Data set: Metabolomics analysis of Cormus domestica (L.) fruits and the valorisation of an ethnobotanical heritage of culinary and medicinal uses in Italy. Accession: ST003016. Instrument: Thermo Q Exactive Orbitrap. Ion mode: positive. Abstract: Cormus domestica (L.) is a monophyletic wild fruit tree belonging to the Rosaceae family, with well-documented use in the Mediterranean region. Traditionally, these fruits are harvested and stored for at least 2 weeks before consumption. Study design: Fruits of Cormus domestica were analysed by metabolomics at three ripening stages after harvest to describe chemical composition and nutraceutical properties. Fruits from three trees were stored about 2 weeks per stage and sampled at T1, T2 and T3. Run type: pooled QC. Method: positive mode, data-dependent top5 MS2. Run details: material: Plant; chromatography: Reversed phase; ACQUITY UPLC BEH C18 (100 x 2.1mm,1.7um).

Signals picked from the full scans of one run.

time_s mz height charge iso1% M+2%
100 245.099 9.1e5 - - -
100 232.118 9.6e5 - - -
101 105.003 7.4e5 - - -
103 271.263 1.6e6 - - -
103 206.044 1.5e6 - - -
103 262.165 1.0e6 - - -
104 261.094 6.5e5 - - -
106 245.136 1.0e6 - - -
107 171.099 6.7e5 - - -
108 244.202 1.7e6 1 14 -
110 317.120 1.1e6 - - -
111 141.054 1.2e6 - - -
111 177.956 1.1e6 - - -
112 125.060 2.4e6 1 8 -
112 161.081 1.0e6 - - -
113 143.070 1.3e6 - - -
116 199.057 9.8e5 - - -
116 136.112 3.4e6 1 10 -
117 120.981 2.0e6 - - -
117 248.149 6.0e5 - - -
118 103.054 6.0e5 - - -
120 329.120 1.4e6 - - -
120 303.105 7.0e5 - - -
120 187.133 6.2e5 - - -
121 225.073 1.2e6 - - -
121 220.118 8.6e5 - - -
121 145.086 7.4e5 - - -
121 148.953 5.4e5 - - -
121 159.013 3.3e6 - - -
121 149.002 2.1e6 - - -
121 130.965 9.6e5 - - -
122 138.091 6.9e6 1 8 -
122 153.054 7.5e5 - - -
125 121.007 1.0e6 - - -
125 211.057 5.8e5 - - -
125 167.013 5.7e5 - - -
125 171.029 5.6e5 - - -
125 153.054 7.6e5 - - -
126 185.078 1.8e6 - - -
126 130.965 9.5e5 - - -
127 118.942 6.8e5 - - -
128 187.008 1.2e6 - - -
129 150.969 2.2e6 - - -
129 120.981 1.9e6 - - -
129 139.018 8.1e5 - - -
129 122.974 6.8e5 - - -
129 436.342 5.5e5 - - -
130 134.060 1.3e6 - - -
131 111.023 1.4e6 - - -
131 161.969 1.2e6 - - -
131 148.976 1.1e6 - - -
131 167.971 8.5e5 - - -
131 182.029 7.6e5 - - -
131 174.052 7.5e5 - - -
132 130.965 1.0e6 - - -
133 102.970 3.6e6 - - -
133 149.961 3.0e6 - - -
133 120.981 1.6e6 - - -
133 121.966 1.4e6 - - -
133 289.126 1.1e6 - - -
133 116.972 8.0e5 - - -
133 123.964 6.6e5 - - -
133 334.113 6.4e5 - - -
133 141.958 3.5e6 - - -
133 172.977 2.4e6 - - -
133 172.992 1.7e6 - - -
133 159.969 1.6e6 - - -
133 113.964 1.3e6 - - -
133 155.034 1.1e6 - - -
133 339.068 7.8e5 - - -
133 167.963 7.5e5 - - -
136 216.123 6.3e5 - - -
136 315.105 5.6e5 - - -
139 311.073 3.1e6 1 14 -
139 289.092 1.3e6 - - -
140 155.070 6.5e5 - - -
141 153.054 8.3e5 - - -
141 107.052 5.9e5 - - -
142 183.062 7.2e5 - - -
143 197.078 5.7e5 - - -
145 120.981 1.7e6 - - -
145 181.987 1.5e6 - - -
145 130.965 9.8e5 - - -
145 275.110 7.8e5 - - -
145 220.154 5.5e5 - - -
146 262.985 7.7e5 - - -
146 207.024 6.6e5 - - -
148 339.105 6.2e6 1 13 -
148 137.060 4.4e6 1 9 -
148 334.149 1.3e6 - - -
149 247.012 1.8e6 - - -
149 89.023 1.1e6 - - -
150 323.074 1.5e6 1 14 -
150 201.016 5.7e5 - - -
150 261.977 1.3e6 - - -
152 183.099 9.4e5 - - -
153 355.100 4.8e6 1 15 -
153 171.065 1.8e6 - - -
154 146.060 1.7e6 - - -
154 392.095 6.9e5 - - -
155 262.165 5.5e5 - - -
156 191.972 8.4e5 - - -
158 178.122 1.5e6 - - -
158 203.139 6.2e5 - - -
158 142.086 5.9e5 - - -
159 222.149 2.1e6 1 15 -
159 157.083 1.9e6 - - -
159 119.019 1.8e6 - - -
159 353.084 5.7e6 1 16 -
159 242.100 4.3e6 1 8 -
159 169.049 3.5e6 1 8 -
159 348.129 2.7e6 1 15 -
159 140.068 1.3e6 - - -
159 130.965 9.0e5 - - -
160 104.963 1.9e6 - - -
163 139.075 1.3e6 - - -
163 354.176 8.1e5 - - -
163 111.044 6.1e6 1 6 -
163 359.131 1.7e6 - - -
163 182.078 1.2e6 - - -
164 171.101 6.5e5 - - -
164 329.120 5.8e5 - - -
165 323.110 2.6e6 1 14 -
165 339.084 5.6e5 - - -
166 273.094 1.1e6 - - -
166 185.078 8.4e5 - - -
167 211.094 1.9e6 - - -
167 231.084 1.6e6 - - -
167 216.086 6.1e5 - - -
168 347.095 8.6e5 - - -
168 261.144 5.3e5 - - -
168 135.044 5.6e6 - - -
168 206.139 1.0e6 - - -
169 217.104 3.9e6 1 10 -
169 240.180 1.2e6 - - -
169 171.101 1.2e6 - - -
169 234.170 1.0e6 - - -
169 463.021 9.6e5 - - -
169 243.120 9.6e5 - - -
169 144.982 7.6e5 - - -
169 730.166 6.3e5 - - -
169 123.100 5.8e5 - - -
170 398.144 3.7e6 1 19 -
170 193.070 3.2e6 1 10 -
170 195.123 3.1e6 - - -
170 179.034 2.2e6 1 11 -
170 157.049 1.2e6 - - -
170 431.045 9.9e5 - - -
170 374.577 9.3e5 - - -
170 222.112 8.7e5 - - -
170 151.039 7.6e5 - - -
170 266.196 6.5e5 - - -
170 425.064 6.0e5 - - -
170 124.076 5.6e5 - - -
171 174.131 1.1e6 - - -
171 391.042 6.8e5 - - -
171 762.108 5.9e5 - - -
172 345.130 8.2e5 - - -
172 138.091 7.6e5 - - -
172 318.155 3.3e6 1 19 -
172 194.117 2.4e6 - - -
172 136.112 2.3e6 - - -
172 346.186 8.3e5 - - -
173 183.099 3.3e6 1 8 -
173 206.175 1.5e6 - - -
173 439.055 1.3e6 - - -
173 226.547 1.1e6 - - -
173 107.085 1.0e6 - - -
173 232.154 6.3e5 - - -
173 457.027 5.8e5 - - -
174 143.107 2.8e6 - - -
174 216.123 2.3e6 - - -
174 161.117 1.9e6 - - -
174 423.077 7.6e5 - - -
174 233.554 6.4e5 - - -
175 454.019 1.9e6 - - -
175 726.224 1.9e6 1 38 -
175 728.170 1.3e6 2 94 -
175 325.092 8.2e5 - - -
175 167.070 5.7e5 - - -
175 207.159 5.5e5 - - -
176 393.058 4.1e6 1 19 9
176 371.097 3.6e6 1 20 -
176 374.075 2.7e6 - - -
176 729.163 1.8e6 - - -
176 117.033 1.5e6 - - -
176 385.113 1.4e6 1 23 -
176 145.028 1.2e6 - - -
176 107.049 1.2e6 - - -
176 373.113 1.2e6 - - -
176 89.038 1.1e6 - - -
176 177.054 7.9e5 - - -
176 360.165 7.6e5 - - -
176 88.774 6.6e5 - - -
176 326.180 6.6e5 - - -
176 384.114 6.1e5 - - -
176 724.208 5.5e5 - - -
176 551.123 1.8e6 2 49 -
176 168.065 1.5e6 - - -
176 455.026 1.4e6 - - -
176 298.150 8.4e5 - - -
176 462.021 8.1e5 - - -
176 362.181 7.6e5 - - -
176 465.017 6.1e5 - - -
176 243.047 5.6e5 - - -
176 91.461 5.4e5 - - -
177 334.149 4.5e6 1 17 -
177 303.105 2.8e6 1 11 -
177 238.107 9.7e5 - - -
177 498.158 9.1e5 - - -
177 149.060 6.5e5 - - -
178 339.105 6.2e6 1 15 -
178 211.057 1.2e6 - - -
178 171.062 9.9e5 - - -
178 421.167 6.6e5 - - -
178 353.064 6.1e5 - - -
179 157.083 5.2e6 - - -
179 115.039 3.6e6 - - -
179 169.047 6.1e5 - - -
180 337.090 3.9e6 1 15 -
180 332.134 3.7e6 1 18 -
180 245.099 2.8e6 1 10 -
180 539.137 6.6e5 - - -
181 180.102 1.1e6 - - -
181 258.181 1.0e6 - - -
181 280.163 8.2e5 - - -
181 169.086 7.2e5 - - -
181 206.102 7.0e5 - - -
182 131.070 1.4e6 - - -
183 214.071 9.2e5 - - -
184 301.126 1.4e6 - - -
184 222.149 2.1e6 - - -
184 209.089 9.2e5 - - -
184 499.143 7.1e5 - - -
185 183.099 3.8e6 - - -
185 143.107 1.7e6 - - -
185 227.125 1.5e6 - - -
185 204.159 9.2e5 - - -
185 159.101 6.5e5 - - -
185 227.175 6.1e5 - - -
186 369.115 2.0e6 1 14 -
186 167.070 1.1e6 - - -
186 187.133 8.4e5 - - -
187 246.170 4.3e6 1 14 -
187 224.128 1.1e6 - - -
187 280.995 5.4e5 - - -
188 325.092 4.6e6 1 17 -
188 223.094 3.8e6 1 9 -
188 365.084 3.1e6 - - -
188 253.152 2.4e6 - - -
188 123.080 2.4e6 1 9 -
188 231.170 2.2e6 1 12 -
188 183.102 2.1e6 - - -
188 185.078 6.4e5 - - -
188 201.112 6.3e5 - - -
189 125.060 2.3e6 - - -
189 272.197 1.2e6 - - -
189 109.065 3.3e6 - - -
189 123.043 8.1e5 - - -
190 204.123 6.5e6 1 11 -
190 232.154 6.0e6 1 10 -
190 129.052 4.3e6 1 5 -
190 179.067 2.7e6 - - -
190 187.097 1.8e6 - - -
190 168.065 1.2e6 - - -
190 97.065 1.1e6 - - -
190 367.150 1.0e6 - - -
190 130.965 9.4e5 - - -
190 157.086 8.8e5 - - -
190 225.052 8.6e5 - - -
190 202.144 7.9e5 - - -
191 359.131 7.4e5 - - -
191 174.112 7.1e5 - - -
192 102.091 4.9e6 - - -
192 226.191 1.7e6 - - -
192 112.966 7.9e5 - - -
193 185.115 5.5e6 - - -
193 127.112 5.2e6 - - -
193 145.122 3.3e6 1 9 -
193 163.133 1.8e6 - - -
193 146.060 1.3e6 - - -
193 227.079 1.8e6 - - -
193 117.091 1.3e6 - - -
193 139.073 1.3e6 - - -
193 243.047 1.1e6 - - -
193 159.091 1.0e6 - - -
193 118.065 7.3e5 - - -
193 144.081 7.1e5 - - -
193 132.081 6.1e5 - - -
194 309.094 1.3e6 - - -
194 229.141 8.6e5 - - -
194 248.185 6.4e5 - - -
194 155.070 6.4e5 - - -
194 204.159 5.7e5 - - -
194 244.118 5.6e5 - - -
195 383.095 2.1e6 1 16 -
195 165.055 1.2e6 - - -
195 147.044 8.4e5 - - -
195 199.060 8.1e5 - - -
195 378.139 6.4e5 - - -
195 511.142 6.3e5 - - -
197 83.085 5.5e6 1 7 -
197 157.083 5.3e6 1 6 -
197 101.096 3.1e6 - - -
197 135.101 1.9e6 - - -
197 259.115 5.4e5 - - -
197 119.107 1.8e6 - - -
197 269.099 5.8e5 - - -
198 130.965 9.4e5 - - -
198 149.060 8.2e5 - - -
199 133.065 3.2e6 1 9 -
199 157.086 2.6e6 - - -
199 220.154 1.7e6 - - -
199 241.104 1.2e6 - - -
199 335.110 1.1e6 - - -
199 271.151 7.5e5 - - -
199 213.052 6.7e5 - - -
199 357.115 5.5e5 - - -
200 413.141 9.0e5 - - -
201 471.147 9.9e5 - - -
201 466.192 6.6e5 - - -
201 236.164 4.2e6 1 17 -
201 262.050 5.4e5 - - -
202 208.190 1.8e6 - - -
202 347.240 1.4e6 - - -
202 247.085 1.2e6 - - -
202 229.105 9.8e5 - - -
202 71.049 5.8e5 - - -
203 301.126 3.7e6 1 12 -
203 117.091 7.9e5 - - -
204 347.167 2.5e6 - - -
204 231.170 1.6e6 - - -
204 325.185 6.7e5 - - -
205 83.085 4.3e6 1 6 -
205 136.073 3.8e6 - - -
205 101.096 1.7e6 - - -
205 151.075 1.4e6 - - -
205 141.088 1.4e6 - - -
205 167.067 8.2e5 - - -
205 161.981 6.3e5 - - -
206 353.120 1.9e6 1 17 -
206 183.099 1.3e6 - - -
206 195.063 6.8e5 - - -
206 303.141 3.9e6 - - -
207 181.083 2.0e6 - - -
207 251.089 1.5e6 - - -
207 274.165 1.0e6 - - -
208 181.046 1.1e6 - - -
209 165.053 9.6e5 - - -
210 213.073 3.9e6 1 9 -
210 179.070 3.6e6 1 11 -
210 173.081 1.7e6 - - -
210 119.049 1.5e6 - - -
210 165.055 1.1e6 - - -
210 423.060 6.6e5 - - -
210 191.091 6.6e5 - - -
211 323.110 3.7e6 1 17 -
211 318.155 1.6e6 - - -
211 195.099 1.3e6 - - -
211 345.152 1.0e6 - - -
211 305.065 9.6e5 - - -
211 467.118 5.9e5 - - -
212 239.149 2.5e6 1 10 -
212 275.110 2.0e6 - - -
212 367.100 1.7e6 1 17 -
212 345.118 1.4e6 1 16 -
212 256.175 9.6e5 - - -
213 261.131 4.3e6 1 9 -
213 284.207 1.5e6 - - -
213 193.047 1.3e6 - - -
213 385.147 1.2e6 - - -
213 262.165 7.2e5 - - -
214 143.034 2.5e6 - - -
214 171.065 2.2e6 - - -
214 257.099 1.1e6 - - -
214 377.084 1.8e6 - - -
214 353.120 8.5e5 - - -
214 229.154 7.3e5 - - -
214 355.102 6.3e5 - - -
215 132.958 3.0e6 - - -
215 541.152 1.8e6 - - -
215 246.170 1.2e6 - - -
215 536.197 1.0e6 - - -
215 201.112 8.2e5 - - -
215 177.054 7.4e5 - - -
215 285.131 5.6e5 - - -
215 343.136 5.4e5 - - -
216 223.094 4.1e6 1 12 -
216 332.170 4.0e6 1 16 -
216 141.091 2.6e6 - - -
216 187.096 2.2e6 - - -
216 140.068 1.9e6 - - -
216 123.080 1.8e6 - - -
216 353.099 1.1e6 - - -
216 301.126 1.1e6 - - -
216 225.052 9.9e5 - - -
217 109.065 4.0e6 1 7 -
217 330.154 1.3e6 - - -
217 513.158 6.5e5 - - -
217 325.125 6.1e5 - - -
